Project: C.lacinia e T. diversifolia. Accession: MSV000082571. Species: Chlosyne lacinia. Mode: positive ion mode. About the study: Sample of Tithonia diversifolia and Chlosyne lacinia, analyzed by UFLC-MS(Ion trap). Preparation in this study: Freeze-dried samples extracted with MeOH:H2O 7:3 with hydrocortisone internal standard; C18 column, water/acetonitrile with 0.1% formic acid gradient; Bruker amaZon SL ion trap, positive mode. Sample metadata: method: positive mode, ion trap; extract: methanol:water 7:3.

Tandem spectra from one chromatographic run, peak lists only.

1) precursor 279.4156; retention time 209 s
strong (>30%): 149.0964 205.1251 219.1245
medium (5-30%): 201.0769
weak (<5%): 191.1168

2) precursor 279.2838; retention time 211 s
strong (>30%): 149.1200 205.1098 219.1175
medium (5-30%): 201.0869
weak (<5%): 261.2191

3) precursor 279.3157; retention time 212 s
strong (>30%): 149.1343 205.1058 219.1192
medium (5-30%): 166.1517 201.0707
weak (<5%): 223.0724

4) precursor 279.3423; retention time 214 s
strong (>30%): 149.1135 205.1175 219.1236
medium (5-30%): 191.0508 201.1757

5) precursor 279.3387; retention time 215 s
strong (>30%): 149.0806 205.1543 219.1449
medium (5-30%): 201.0855
weak (<5%): 191.1062 263.2732

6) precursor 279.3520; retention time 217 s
strong (>30%): 149.1620 205.0865 219.1620
medium (5-30%): 191.1134 201.1774 243.1794
weak (<5%): 167.1551 223.1101

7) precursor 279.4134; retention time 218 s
strong (>30%): 149.1016 205.1709 219.1360
medium (5-30%): 201.0904 204.8115
weak (<5%): 223.2378 243.1169

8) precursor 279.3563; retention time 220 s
strong (>30%): 149.1403 205.1219 219.1050
medium (5-30%): 201.0952
weak (<5%): 191.0829 223.2569 261.1127

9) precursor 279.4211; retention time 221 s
strong (>30%): 149.1222 205.1715 219.1494
medium (5-30%): 201.1153
weak (<5%): 167.1348 223.1634 261.3046

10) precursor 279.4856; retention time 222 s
strong (>30%): 149.1221 205.1204 219.1160
medium (5-30%): 201.0045 261.2781
weak (<5%): 191.0006 251.1172

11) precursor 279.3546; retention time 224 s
strong (>30%): 149.1162 205.1167 219.0990
medium (5-30%): 201.1813

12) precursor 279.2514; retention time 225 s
strong (>30%): 149.0859 205.1215 219.1108
medium (5-30%): 167.1166 201.1633 223.1993
weak (<5%): 190.9633 203.2107 235.1795

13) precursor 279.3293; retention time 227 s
strong (>30%): 149.1081 205.1325 219.1357
medium (5-30%): 201.1171 204.8039
weak (<5%): 255.9607

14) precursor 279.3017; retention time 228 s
strong (>30%): 149.1396 219.0958
medium (5-30%): 201.0720 205.1732
weak (<5%): 191.0251 223.2742

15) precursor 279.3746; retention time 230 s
strong (>30%): 149.1137 205.1196 219.1354
medium (5-30%): 201.1149 223.2157
weak (<5%): 251.1537

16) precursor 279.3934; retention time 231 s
strong (>30%): 149.1161 205.1457 219.1273
medium (5-30%): 201.0797 223.1853
weak (<5%): 190.9990 241.1168 255.9295

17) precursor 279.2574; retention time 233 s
strong (>30%): 149.1329 205.1098 219.1264
medium (5-30%): 201.2171 223.1527 243.0967
weak (<5%): 261.2106

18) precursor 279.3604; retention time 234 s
strong (>30%): 149.1286 219.1186
medium (5-30%): 205.1510
weak (<5%): 201.1068 223.1591 233.0901

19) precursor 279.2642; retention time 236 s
strong (>30%): 149.1165 205.0983 219.0909
medium (5-30%): 201.1575 204.7983 223.1271
weak (<5%): 191.0900 243.1608

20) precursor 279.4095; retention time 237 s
strong (>30%): 149.1293 205.1547 219.1399
medium (5-30%): 201.1442 261.1597
weak (<5%): 191.1979

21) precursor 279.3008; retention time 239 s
strong (>30%): 149.1492 205.0811 219.1348
medium (5-30%): 201.1984 205.2204
weak (<5%): 220.2421 243.1838 261.1874

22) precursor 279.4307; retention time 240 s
strong (>30%): 149.1313 205.1478 219.1233
medium (5-30%): 201.1403
weak (<5%): 191.2083 243.1180 256.0231

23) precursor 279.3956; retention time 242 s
strong (>30%): 149.1252 205.1432 219.1100
medium (5-30%): 201.0838 223.2065
weak (<5%): 204.1776

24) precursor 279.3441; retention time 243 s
strong (>30%): 149.1168 205.1609 219.1369
medium (5-30%): 201.1549
weak (<5%): 223.1748

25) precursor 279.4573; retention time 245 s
strong (>30%): 149.1087 205.1201 219.1563
medium (5-30%): 201.1383 223.2152
weak (<5%): 187.1172 191.0258

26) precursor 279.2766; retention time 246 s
strong (>30%): 149.1357 205.1226 219.1516
weak (<5%): 223.1810 243.1632

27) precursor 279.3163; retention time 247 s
strong (>30%): 149.1338 205.1194 219.1838
medium (5-30%): 201.0843
weak (<5%): 233.2608

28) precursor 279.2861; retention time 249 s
strong (>30%): 149.1325 205.1372 219.1528
medium (5-30%): 167.0610 201.1520
weak (<5%): 173.1427 223.1437

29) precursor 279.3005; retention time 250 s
strong (>30%): 149.1267 205.1081 219.1684
medium (5-30%): 191.1395 201.1183 223.2221

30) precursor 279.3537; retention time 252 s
strong (>30%): 149.1188 205.1274 219.1284
weak (<5%): 173.1363 191.1214 201.0255 223.1463

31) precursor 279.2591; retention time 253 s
strong (>30%): 149.1004 205.1046 219.1266
medium (5-30%): 261.2108
weak (<5%): 201.0551

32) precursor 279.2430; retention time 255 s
strong (>30%): 149.1021 205.1832 219.1525
medium (5-30%): 201.1563 204.9306
weak (<5%): 223.1500 252.3044

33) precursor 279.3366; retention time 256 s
strong (>30%): 149.0891 205.1382 219.1292
weak (<5%): 157.1173 201.0766 237.9293

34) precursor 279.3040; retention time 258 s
strong (>30%): 149.1292 205.1106 219.1418
medium (5-30%): 191.0970 201.0942 204.8324
weak (<5%): 167.1857 223.2039

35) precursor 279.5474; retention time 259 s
strong (>30%): 149.1320 205.1551 219.1391
weak (<5%): 201.1077 206.1346

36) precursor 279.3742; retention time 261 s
strong (>30%): 149.1245 205.0852 219.1188
medium (5-30%): 200.9616
weak (<5%): 167.0855

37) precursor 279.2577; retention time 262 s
strong (>30%): 149.1362 219.0921
medium (5-30%): 201.1097 205.1521

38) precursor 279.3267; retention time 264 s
strong (>30%): 149.0967 205.1283 219.1322
medium (5-30%): 191.1116 201.1534

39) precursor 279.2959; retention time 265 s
strong (>30%): 149.1289 205.1540 219.1477
medium (5-30%): 191.1171 201.1145 223.1612

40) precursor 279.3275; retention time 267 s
strong (>30%): 149.1104 205.1240 219.1363
weak (<5%): 201.2021 261.1824

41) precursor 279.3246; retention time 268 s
strong (>30%): 149.1068 205.1093 219.1011
medium (5-30%): 223.1539
weak (<5%): 201.1096

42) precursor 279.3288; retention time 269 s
strong (>30%): 149.1377 205.1139 219.1299
medium (5-30%): 173.1169 201.1268 203.9663
weak (<5%): 223.1278 243.1690

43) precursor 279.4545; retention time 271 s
strong (>30%): 149.1393 205.1352 219.1002
medium (5-30%): 201.1526
weak (<5%): 223.0958

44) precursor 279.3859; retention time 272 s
strong (>30%): 149.1097 205.1720 219.1286
medium (5-30%): 201.1943
weak (<5%): 167.0850 173.1794

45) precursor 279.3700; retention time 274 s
strong (>30%): 149.0980 205.1299 219.1382
medium (5-30%): 201.0822
weak (<5%): 191.1485 223.1683

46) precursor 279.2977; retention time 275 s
strong (>30%): 149.0995 205.1400 219.1271
medium (5-30%): 201.1045 223.1225
weak (<5%): 191.2413 215.1521

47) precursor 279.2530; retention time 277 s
strong (>30%): 149.1123 205.1048 219.1447
medium (5-30%): 201.1053
weak (<5%): 223.1952

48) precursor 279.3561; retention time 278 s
strong (>30%): 149.1068 205.0997 219.1331
medium (5-30%): 201.0821 223.1518
weak (<5%): 193.2419 201.2304

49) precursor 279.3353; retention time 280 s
strong (>30%): 149.1333 205.1410 219.1210
medium (5-30%): 201.1829
weak (<5%): 190.7731 261.1834

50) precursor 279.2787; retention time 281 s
strong (>30%): 149.1210 205.1796 219.1110
medium (5-30%): 201.1070 223.1237
weak (<5%): 167.1146

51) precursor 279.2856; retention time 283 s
strong (>30%): 149.1380 205.1216 219.1232
medium (5-30%): 191.1121 201.1309

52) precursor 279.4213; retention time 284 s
strong (>30%): 149.0977 205.1389 219.1607
medium (5-30%): 201.1646 261.1764
weak (<5%): 223.1469

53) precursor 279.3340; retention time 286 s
strong (>30%): 149.1460 219.1384
medium (5-30%): 205.1187
weak (<5%): 153.0230 223.0232

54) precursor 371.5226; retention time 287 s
strong (>30%): 147.1829 259.2607 355.0996
medium (5-30%): 241.2278 309.1810

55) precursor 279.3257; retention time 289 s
strong (>30%): 149.1260 205.1582 219.1542
medium (5-30%): 201.1056 223.1379
weak (<5%): 167.1793

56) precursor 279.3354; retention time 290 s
strong (>30%): 149.1127 205.0651 219.1356
medium (5-30%): 201.1571 223.1766
weak (<5%): 191.0544 261.2382

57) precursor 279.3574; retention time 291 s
strong (>30%): 149.1629 205.1055 219.1196
medium (5-30%): 201.0300
weak (<5%): 225.1820

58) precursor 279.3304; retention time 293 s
strong (>30%): 149.1427 205.1563 219.1353
medium (5-30%): 201.1506

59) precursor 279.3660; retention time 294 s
strong (>30%): 149.1378 205.1571 219.1063
medium (5-30%): 167.0765 201.1366 223.1599
weak (<5%): 261.2106

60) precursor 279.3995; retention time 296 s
strong (>30%): 149.1319 205.1070 219.1780
medium (5-30%): 201.1855 204.1182 204.8054

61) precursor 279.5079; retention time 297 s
strong (>30%): 149.1250 205.1263 219.1541
medium (5-30%): 201.1369
weak (<5%): 191.1206 218.2736

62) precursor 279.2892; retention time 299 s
strong (>30%): 149.1208 205.1061 219.1149
medium (5-30%): 201.1237
weak (<5%): 167.0233 191.0563 204.1989 243.2106

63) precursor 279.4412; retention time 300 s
strong (>30%): 149.0997 205.1616
medium (5-30%): 201.1256 219.1767
weak (<5%): 223.0751
